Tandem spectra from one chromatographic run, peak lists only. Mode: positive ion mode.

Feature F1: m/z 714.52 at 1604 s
430.42	15
479.11	30
521.93	42
566.09	16
572.81	15
640.08	28
646.17	30
655.55	15
667.81	21
668.56	43
682.00	90
683.17	17
685.27	26
714.18	100

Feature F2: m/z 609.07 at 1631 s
402.80	3
417.77	4
537.26	8
563.94	100
591.09	8
609.23	12

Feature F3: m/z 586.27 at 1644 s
236.87	1
344.05	10
413.12	1
431.13	1
453.38	1
458.16	14
470.82	1
586.10	100

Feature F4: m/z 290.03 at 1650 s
94.89	13
108.84	11
122.93	15
134.95	17
136.87	10
148.89	19
158.99	9
179.98	18
190.88	31
193.96	11
204.96	53
214.96	100
220.03	15
232.90	84

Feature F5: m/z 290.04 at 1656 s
94.90	23
108.89	14
122.86	13
134.88	16
136.81	12
148.83	14
159.01	18
179.98	17
190.87	38
193.98	16
204.94	56
208.01	11
214.94	91
232.96	100

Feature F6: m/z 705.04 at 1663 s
500.48	2
599.89	2
609.21	3
626.84	2
672.42	8
673.17	42
674.08	100
705.29	4

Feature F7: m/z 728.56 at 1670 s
414.79	15
416.87	13
503.30	14
524.64	25
575.81	14
592.42	27
616.21	19
660.45	42
668.54	29
681.67	23
692.34	34
697.20	21
710.44	19
728.27	100

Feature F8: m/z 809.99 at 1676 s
469.72	26
498.79	23
527.32	43
595.25	28
605.50	51
673.62	29
727.15	29
729.32	37
735.40	33
741.10	31
777.21	100
778.78	40
792.35	26
810.23	86

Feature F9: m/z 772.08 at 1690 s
609.07	7
651.12	6
669.04	100
669.99	32
711.05	55
712.04	24

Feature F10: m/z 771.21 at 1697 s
609.02	11
634.70	4
651.09	12
669.02	100
702.54	2
711.03	68
771.26	3

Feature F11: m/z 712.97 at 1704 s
241.59	10
314.57	9
389.77	49
559.75	8
579.32	8
640.01	17
649.96	100
653.04	16
667.54	15
668.15	16
677.23	10
680.99	9
683.29	8
713.32	57

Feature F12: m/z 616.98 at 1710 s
557.15	6
578.99	60
580.88	100
584.96	12
586.10	5
598.93	3
617.17	4

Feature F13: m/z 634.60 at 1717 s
190.88	22
313.14	20
324.18	19
332.55	19
362.30	27
447.04	24
498.49	51
542.58	78
566.61	73
599.43	24
601.02	19
617.04	29
619.16	41
634.31	100

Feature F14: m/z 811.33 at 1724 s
454.96	19
464.89	13
468.99	25
479.00	40
492.91	11
569.16	24
579.18	43
583.10	16
593.28	25
594.04	15
682.64	10
683.27	29
693.28	97
811.27	100

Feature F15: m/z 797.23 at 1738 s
451.09	61
483.10	100
524.70	11
558.12	36
559.19	11
571.07	9
670.86	13
693.24	10
721.14	11
722.47	17
729.06	14
737.05	8
765.31	18
797.39	98

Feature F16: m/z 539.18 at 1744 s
280.96	35
309.09	7
314.55	6
316.98	9
317.69	7
319.39	7
320.42	43
321.29	100
322.32	7
494.22	7
507.10	85
508.24	36
509.90	5
539.23	51

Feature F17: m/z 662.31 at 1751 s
218.11	1
285.93	1
308.31	1
322.89	1
324.08	1
324.95	1
326.54	2
434.09	16
435.14	2
548.13	4
549.18	1
645.30	1
662.20	100

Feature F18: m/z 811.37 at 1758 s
455.27	1
706.13	3
737.41	4
738.44	1
747.31	1
779.36	32
780.36	11
781.52	1
782.27	1
811.32	100

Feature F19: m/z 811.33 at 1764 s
455.24	1
497.25	1
706.33	2
737.28	3
738.32	2
747.26	1
779.40	34
780.40	10
781.39	3
811.33	100

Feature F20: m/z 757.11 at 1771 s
222.84	13
252.99	33
282.85	51
294.99	27
324.79	38
328.76	25
358.74	39
371.14	26
400.88	100
413.19	11
442.86	61
684.93	22
689.12	9
757.30	68

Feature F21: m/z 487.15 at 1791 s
315.52	9
335.01	100
342.37	5
350.63	6
352.72	7
360.52	11
361.39	6
370.81	10
371.95	7
372.56	6
373.77	20
375.20	59
427.07	76
487.14	89

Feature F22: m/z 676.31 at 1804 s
325.39	1
326.65	2
431.12	1
434.11	16
435.07	2
548.25	7
549.22	1
676.24	100

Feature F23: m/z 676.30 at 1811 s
326.55	1
431.08	1
434.11	15
435.12	1
548.18	7
549.20	1
676.25	100

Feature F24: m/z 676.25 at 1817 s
325.74	1
326.66	2
434.09	13
435.22	1
548.17	7
549.17	1
676.25	100

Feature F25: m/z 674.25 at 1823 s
324.44	2
413.10	1
432.10	14
433.07	1
546.14	10
547.26	1
674.20	100

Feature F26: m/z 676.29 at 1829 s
325.79	1
326.61	3
416.39	1
434.11	12
434.98	2
548.23	7
549.20	1
676.23	100

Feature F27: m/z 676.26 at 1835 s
326.36	1
413.00	1
434.14	13
435.04	1
548.13	8
549.29	1
676.23	100

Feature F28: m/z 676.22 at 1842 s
308.55	1
326.58	2
434.12	15
435.16	1
453.33	1
548.19	7
549.22	1
676.20	100

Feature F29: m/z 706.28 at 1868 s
324.45	3
432.04	10
433.09	1
453.33	1
546.13	4
578.07	1
673.42	1
674.22	34
675.26	5
676.22	12
677.32	1
706.21	100

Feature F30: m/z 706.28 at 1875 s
324.35	2
431.99	5
433.14	1
516.27	1
546.09	6
547.25	1
577.94	1
674.22	29
675.19	7
676.27	8
677.16	2
706.19	100

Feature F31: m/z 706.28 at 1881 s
412.98	1
432.05	7
433.01	1
463.95	1
546.11	6
547.17	1
577.96	1
674.22	29
675.15	5
676.13	11
677.07	1
706.20	100

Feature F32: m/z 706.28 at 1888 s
325.66	2
431.29	2
432.04	14
546.01	5
563.30	2
577.99	2
591.57	2
645.98	4
669.91	3
674.14	41
675.07	16
676.21	13
677.30	4
706.26	100

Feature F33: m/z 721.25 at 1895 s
585.15	10
609.12	2
631.14	5
647.38	5
648.38	3
657.18	2
675.05	24
676.21	11
677.19	4
689.20	5
691.19	4
703.08	8
704.16	3
721.21	100

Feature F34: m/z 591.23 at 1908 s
485.18	5
487.26	3
515.12	17
531.20	100
540.97	7
559.12	21
591.21	84

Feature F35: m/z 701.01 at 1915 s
406.96	22
438.62	6
479.28	9
546.14	8
608.12	20
628.96	9
636.85	9
639.94	19
655.06	16
668.03	11
669.89	15
682.86	18
697.61	16
701.23	100

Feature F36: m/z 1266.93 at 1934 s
405.42	11
819.03	16
948.83	22
1107.52	7
1190.48	13
1215.88	7
1252.48	3
1266.67	100

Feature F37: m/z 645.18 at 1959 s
537.18	8
569.11	8
577.10	6
585.09	9
586.23	2
587.08	13
595.04	2
601.06	9
609.17	3
612.42	2
613.11	58
627.14	18
634.42	3
645.12	100

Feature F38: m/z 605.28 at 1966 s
485.14	3
513.12	3
515.30	15
516.16	3
531.17	88
532.21	9
533.10	9
541.06	3
545.20	8
546.04	8
559.18	28
573.07	3
578.07	4
605.14	100

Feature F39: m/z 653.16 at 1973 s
551.34	3
561.09	5
565.30	13
566.15	100
593.10	25
621.11	28
625.00	4
635.04	5
653.20	12

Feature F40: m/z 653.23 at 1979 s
402.23	3
535.06	8
551.22	6
552.16	12
561.09	4
565.26	16
566.16	100
579.10	4
593.09	26
609.23	7
621.11	28
622.04	3
635.11	32
653.22	11

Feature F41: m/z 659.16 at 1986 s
537.25	5
569.15	8
577.40	3
583.18	3
585.25	11
586.20	3
587.23	7
599.36	3
613.13	46
615.11	6
619.26	2
627.08	6
641.15	14
659.16	100

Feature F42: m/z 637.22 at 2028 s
545.17	18
559.19	14
605.07	6
619.06	100

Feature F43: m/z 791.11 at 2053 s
361.23	16
426.88	8
503.26	6
594.81	9
655.23	4
687.32	7
713.42	4
714.11	100
745.95	54
758.31	6
759.18	11
766.72	4
785.60	3
791.22	32

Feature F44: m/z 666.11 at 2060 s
537.12	5
564.65	2
635.08	100
636.20	2
666.13	21

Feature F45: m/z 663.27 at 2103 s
505.24	4
511.26	3
557.10	3
571.24	67
584.18	2
603.26	85
661.30	8
663.24	100

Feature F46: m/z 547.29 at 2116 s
487.19	4
488.23	2
491.20	2
503.34	2
504.30	3
515.19	4
516.16	7
517.20	4
518.25	3
519.30	11
520.25	4
532.13	3
533.24	3
547.18	100

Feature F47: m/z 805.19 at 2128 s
680.81	3
723.63	2
727.34	3
728.19	100
760.06	70
786.09	12
805.49	6

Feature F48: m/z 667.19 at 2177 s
549.21	18
561.05	2
575.19	3
580.22	2
593.12	5
607.30	3
608.15	4
634.20	13
635.11	100
648.15	2

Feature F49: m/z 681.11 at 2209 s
549.22	45
575.19	5
580.20	8
593.15	15
603.08	2
607.22	2
608.07	26
621.20	2
635.09	6
649.13	100

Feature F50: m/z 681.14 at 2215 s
549.22	40
575.27	5
580.23	5
593.15	12
602.91	3
607.09	3
608.07	22
635.12	25
649.08	100

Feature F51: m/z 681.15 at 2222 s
549.20	30
575.21	3
593.15	4
608.09	7
635.11	17
649.10	100

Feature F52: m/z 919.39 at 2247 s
471.09	9
543.26	4
603.20	77
604.17	20
663.18	18
664.17	4
859.30	39
860.27	11
919.31	100

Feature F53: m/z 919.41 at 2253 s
471.07	14
517.21	3
543.27	3
603.23	70
604.20	13
663.16	11
859.29	27
860.34	12
919.32	100

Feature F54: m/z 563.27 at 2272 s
436.25	1
449.04	1
463.39	1
464.20	1
517.33	2
535.21	11
536.27	4
549.20	1
563.26	100

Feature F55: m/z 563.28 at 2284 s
435.21	1
436.05	1
462.06	1
463.25	1
464.15	1
517.08	3
535.21	11
536.25	5
549.27	1
563.28	100

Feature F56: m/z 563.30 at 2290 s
421.24	1
435.24	1
436.11	1
449.41	1
461.44	1
463.19	1
464.09	1
489.55	1
517.26	2
518.33	1
535.30	10
536.23	5
549.15	1
563.23	100

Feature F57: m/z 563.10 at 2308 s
406.60	1
435.21	3
449.34	1
517.16	1
518.20	1
535.24	17
536.23	6
547.30	1
549.52	1
563.19	100

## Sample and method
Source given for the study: six distinct collections of cyanobacteria
Acquired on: LCQ Classic
Preparation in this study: Cyanobacterial extracts fractionated into nine fractions by polarity; LC-MS/MS on an LCQ Classic.
Fraction: E
Title: Molecular networking as a dereplication strategy-Figure 3
